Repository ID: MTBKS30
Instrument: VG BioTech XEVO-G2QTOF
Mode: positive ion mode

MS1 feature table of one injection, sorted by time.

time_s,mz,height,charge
53,124.075,4.9e2,-
53,310.824,5.7e2,-
53,212.851,5.1e2,-
53,159.076,1.3e3,-
53,279.048,9.2e2,-
53,373.027,6.2e2,-
53,260.128,5.4e2,-
53,235.021,7.2e2,-
53,490.178,9.1e2,-
53,109.028,8.5e2,-
53,181.071,7.7e2,-
53,133.051,6.2e2,-
54,173.021,1.0e3,-
54,285.014,1.2e3,-
54,173.128,6.8e2,-
54,109.029,6.3e2,-
54,270.101,4.6e2,-
54,455.116,1.4e3,-
54,119.089,8.3e2,1
54,100.076,1.2e3,1
54,113.000,5.9e2,-
54,174.892,6.3e2,-
54,292.115,4.3e2,-
55,202.951,1.3e3,-
55,353.087,9.3e2,1
55,335.978,1.2e3,1
55,307.040,9.0e2,-
56,293.065,1.1e3,-
56,307.044,1.0e3,-
56,323.072,8.6e2,-
56,351.078,4.4e2,-
56,335.981,1.1e3,1
56,323.075,1.0e3,-
56,458.188,7.3e2,-
56,275.991,6.0e2,-
56,93.035,4.3e2,-
56,251.077,5.4e2,-
56,161.092,8.0e2,-
56,162.076,7.2e2,-
56,490.179,8.3e2,1
56,162.077,6.1e2,-
56,287.091,5.9e2,-
56,426.048,5.8e2,-
56,112.050,4.6e2,-
56,438.047,7.7e2,-
56,458.182,6.8e2,-
56,396.041,1.2e3,-
56,291.048,9.3e2,-
56,143.083,9.0e2,-
56,259.131,7.9e2,-
56,141.018,4.5e2,-
56,171.114,4.4e2,-
56,83.049,1.1e3,-
56,128.107,9.6e2,-
56,186.076,7.2e2,-
56,101.060,6.7e2,-
56,264.073,5.8e2,-
56,646.261,5.1e2,-
57,146.089,7.1e2,-
57,441.101,6.6e2,-
57,306.006,5.9e2,-
57,465.212,4.6e2,-
57,287.100,4.6e2,-
57,308.111,4.4e2,-
57,396.036,1.2e3,-
57,163.060,1.0e3,-
57,141.102,6.9e2,-
57,738.154,5.9e2,1
57,294.191,5.0e2,-
57,99.044,4.9e2,-
57,97.028,1.0e3,-
57,438.044,6.6e2,-
57,173.023,5.8e2,-
57,153.075,4.6e2,-
57,85.028,1.4e3,-
57,274.104,8.4e2,-
57,140.043,6.1e2,-
57,307.045,6.0e2,-
57,201.088,4.9e2,-
57,121.028,1.1e3,-
57,343.124,7.8e2,-
57,458.191,5.2e2,-
57,199.066,4.9e2,-
57,115.039,1.2e3,-
57,148.097,8.2e2,-
57,188.111,7.1e2,-
57,84.081,5.5e2,-
57,306.001,4.9e2,-
57,185.129,4.5e2,-
57,229.155,1.3e3,1
57,206.104,6.5e2,-
57,109.029,5.1e2,-
57,143.083,5.1e2,-
57,251.139,1.3e3,-
57,174.112,1.1e3,-
57,142.087,8.4e2,-
57,332.134,8.1e2,-
57,162.112,8.1e2,-
57,128.071,7.6e2,-
57,426.042,5.7e2,1
57,267.135,4.7e2,-
58,344.132,5.1e2,-
58,128.037,4.8e2,-
58,258.128,4.5e2,-
58,145.105,1.1e3,-
58,150.077,8.2e2,-
58,279.047,7.8e2,-
58,336.014,5.3e2,-
58,202.109,5.2e2,-
58,558.087,5.1e2,-
58,576.104,4.8e2,-
58,332.564,4.8e2,-
58,146.092,9.6e2,-
58,168.052,6.7e2,-
58,143.034,6.7e2,-
58,189.124,5.7e2,-
58,249.125,4.9e2,2
58,646.260,4.6e2,-
58,294.004,4.5e2,-
58,275.993,1.1e3,-
58,136.062,6.8e2,-
58,225.018,6.2e2,-
58,131.126,1.1e3,-
58,335.073,1.0e3,-
58,146.045,8.8e2,-
58,241.155,8.0e2,-
58,225.015,6.4e2,-
58,337.088,9.7e2,-
58,170.081,6.0e2,-
58,158.117,1.1e3,-
58,189.040,9.4e2,-
59,168.048,5.2e2,-
59,160.107,1.2e3,-
59,405.007,8.4e2,-
59,664.102,4.4e2,-
59,460.203,9.8e2,-
59,664.124,8.0e2,-
59,256.082,6.6e2,-
59,171.031,4.4e2,-
59,256.129,6.5e2,-
59,169.036,1.3e3,-
59,202.144,9.6e2,-
59,174.116,6.7e2,-
59,170.081,5.7e2,-
59,302.028,5.7e2,-
59,336.015,6.7e2,-
60,277.033,1.1e3,-
60,72.081,9.3e2,-
60,229.152,5.2e2,-
60,664.107,5.2e2,-
60,142.121,5.2e2,-
60,307.081,4.4e2,-
61,174.122,6.1e2,-
61,189.036,6.6e2,-
61,277.935,4.8e2,-
61,351.070,7.7e2,-
61,405.009,7.3e2,-
61,198.149,1.1e3,-
61,169.035,6.1e2,-
62,337.093,4.5e2,-
62,261.040,4.8e2,-
62,160.098,8.1e2,-
62,174.114,5.0e2,-
62,405.005,4.6e2,-
63,405.014,5.4e2,-
63,275.997,4.7e2,-
65,202.952,7.3e2,-
65,321.962,5.4e2,-
65,405.006,4.3e2,-
66,277.939,6.3e2,-
66,175.110,5.2e2,-
66,335.977,6.8e2,-
66,277.934,6.5e2,-
66,116.070,5.7e2,-
66,277.973,1.2e3,-
66,321.964,5.0e2,-
66,202.955,5.3e2,-
67,205.950,1.1e3,1
67,193.071,4.9e2,-
67,189.038,6.6e2,-
67,335.977,1.5e3,-
68,193.068,5.2e2,-
68,437.979,5.6e2,-
68,188.092,6.8e2,-
68,132.137,4.4e2,-
68,379.968,6.4e2,-
69,188.090,6.5e2,-
69,144.098,5.0e2,-
71,335.941,8.8e2,-
71,189.042,4.6e2,-
71,188.091,4.7e2,-
71,407.028,4.7e2,-
72,394.984,6.2e2,1
72,72.081,6.7e2,-
72,174.076,8.0e2,-
72,128.070,4.7e2,-
72,158.015,4.9e2,1
72,130.021,8.4e2,-
72,132.140,4.6e2,-
73,394.984,7.8e2,-
73,263.956,1.2e3,-
73,394.987,8.5e2,-
73,124.039,1.1e3,-
73,193.034,5.0e2,-
73,256.082,6.4e2,-
74,146.092,7.8e2,-
75,146.117,9.9e2,-
75,160.061,5.2e2,-
76,201.956,6.4e2,-
76,133.141,5.1e2,-
77,189.039,6.0e2,-
77,146.117,5.0e2,-
78,160.097,1.3e3,-
78,150.055,4.6e2,-
79,160.133,9.1e2,-
79,291.950,4.6e2,-
80,175.107,5.4e2,-
80,189.041,4.8e2,-
80,162.076,5.0e2,-
81,137.046,6.4e2,-
81,263.957,9.0e2,-
81,335.940,7.4e2,-
81,188.127,4.9e2,-
81,150.058,5.1e2,-
83,232.117,4.6e2,-
84,162.075,5.5e2,-
84,394.987,9.0e2,-
85,394.984,9.4e2,-
85,201.956,6.4e2,-
86,269.149,9.9e2,-
86,391.986,4.7e2,-
86,201.956,6.7e2,-
86,212.007,6.3e2,-
86,158.016,4.8e2,-
87,201.959,7.9e2,-
87,138.052,4.8e2,-
87,215.017,6.0e2,-
88,160.098,7.0e2,-
88,193.034,6.3e2,-
88,440.979,5.7e2,-
88,120.065,4.6e2,-
88,407.030,4.8e2,-
89,140.005,1.1e3,-
89,68.998,5.7e2,-
89,215.014,4.6e2,-
89,335.942,5.6e2,-
89,130.021,1.3e3,-
89,152.057,1.0e3,-
89,144.101,1.2e3,-
89,391.991,4.8e2,-
90,215.016,5.3e2,-
90,158.017,4.4e2,-
90,440.980,5.2e2,-
91,130.049,8.7e2,-
91,201.955,6.8e2,-
92,394.985,6.0e2,-
92,229.154,4.4e2,-
93,440.980,4.6e2,-
93,188.092,5.1e2,-
93,201.961,4.7e2,-
93,438.990,4.9e2,-
94,162.076,4.6e2,-
94,335.942,6.0e2,-
94,269.150,4.9e2,-
94,251.139,9.9e2,-
94,182.081,7.4e2,-
94,201.953,4.4e2,-
94,263.957,6.8e2,-
96,256.128,4.9e2,-
96,393.977,6.0e2,1
96,256.134,5.3e2,-
96,263.955,4.4e2,-
97,188.093,4.5e2,-
97,437.969,5.1e2,-
98,263.953,4.4e2,-
99,158.961,8.4e2,-
100,130.050,5.0e2,-
100,165.052,4.4e2,-
100,182.080,6.1e2,-
100,130.965,4.5e2,-
100,141.958,6.3e2,-
100,157.013,6.2e2,-
103,157.011,4.4e2,-
103,241.155,6.1e2,-
104,202.144,8.0e2,-
104,332.134,1.1e3,-
104,278.126,4.4e2,-
105,101.023,6.7e2,-
105,130.047,4.4e2,-
105,229.152,7.0e2,-
105,198.149,1.3e3,1
106,258.128,8.3e2,2
106,376.196,1.1e3,1
106,229.153,6.6e2,-
107,136.075,8.4e2,1
107,420.222,4.5e2,-
107,241.155,1.4e3,1
107,170.044,5.3e2,-
107,310.211,6.3e2,-
107,86.096,1.2e3,-
107,308.198,5.4e2,-
108,406.207,8.6e2,-
108,229.157,7.8e2,-
108,103.054,5.8e2,-
108,258.131,4.9e2,-
108,93.070,1.4e3,-
108,420.223,5.2e2,-
109,174.123,1.1e3,-
109,143.081,5.1e2,-
109,619.214,5.4e2,-
109,170.042,5.9e2,-
110,178.050,1.0e3,1
111,233.099,6.8e2,-
111,249.623,4.8e2,-
112,268.104,4.5e2,-
112,229.155,9.2e2,-
112,190.049,9.3e2,-
112,206.102,9.2e2,-
112,139.003,5.4e2,-
113,133.105,9.7e2,-
113,125.566,8.1e2,-
113,233.099,6.8e2,-
113,172.144,4.9e2,-
114,192.083,5.4e2,-
114,247.107,5.5e2,-
114,299.158,7.6e2,-
114,284.100,6.5e2,-
114,125.568,5.3e2,-
115,145.050,5.1e2,-
115,186.076,1.2e3,-
115,229.154,9.5e2,-
115,264.128,6.7e2,-
115,190.049,5.0e2,-
116,167.591,5.5e2,-
116,264.130,7.9e2,-
116,192.085,4.7e2,-
116,240.612,4.4e2,-
116,298.147,5.4e2,-
116,305.174,5.0e2,-
116,279.135,6.0e2,-
116,445.162,4.6e2,-
116,299.159,4.4e2,-
116,265.136,1.4e3,-
116,158.965,8.4e2,-
116,256.623,5.0e2,-
116,141.958,5.3e2,-
116,267.131,8.1e2,-
116,621.226,5.9e2,-
116,265.639,4.4e2,-
117,265.156,4.8e2,-
117,130.966,4.8e2,-
117,211.060,4.9e2,-
117,264.139,4.9e2,-
117,409.136,4.6e2,-
117,265.137,1.1e3,-
117,229.155,1.0e3,-
117,445.159,5.3e2,-
117,298.150,5.8e2,-
117,426.167,7.0e2,-
117,255.157,4.5e2,-
118,164.045,7.4e2,-
118,325.142,5.2e2,-
118,485.216,4.4e2,-
118,265.153,4.9e2,-
118,350.173,4.7e2,-
118,265.136,1.1e3,-
118,237.088,5.3e2,-
118,280.139,5.1e2,-
118,292.200,4.7e2,-
119,201.124,8.3e2,-
119,620.231,7.5e2,-
119,192.085,5.3e2,-
119,440.168,5.2e2,-
119,264.133,1.4e3,-
119,129.138,1.2e3,-
119,240.608,5.0e2,-
119,166.087,6.1e2,-
119,138.091,7.3e2,-
120,265.137,9.7e2,2
120,310.199,5.0e2,-
120,112.113,5.2e2,-
120,280.138,5.0e2,-
120,192.081,4.5e2,-
120,552.177,6.0e2,-
120,310.206,5.3e2,-
120,142.087,4.6e2,-
120,306.181,7.2e2,-
121,203.081,8.7e2,-
121,211.061,7.9e2,-
121,175.086,6.7e2,-
121,425.160,5.8e2,-
121,426.164,4.4e2,-
121,221.094,5.8e2,1
121,211.600,5.2e2,-
121,240.612,5.5e2,2
121,142.086,7.0e2,-
121,425.167,6.9e2,-
122,249.620,7.1e2,-
122,297.150,4.5e2,-
122,175.088,5.2e2,-
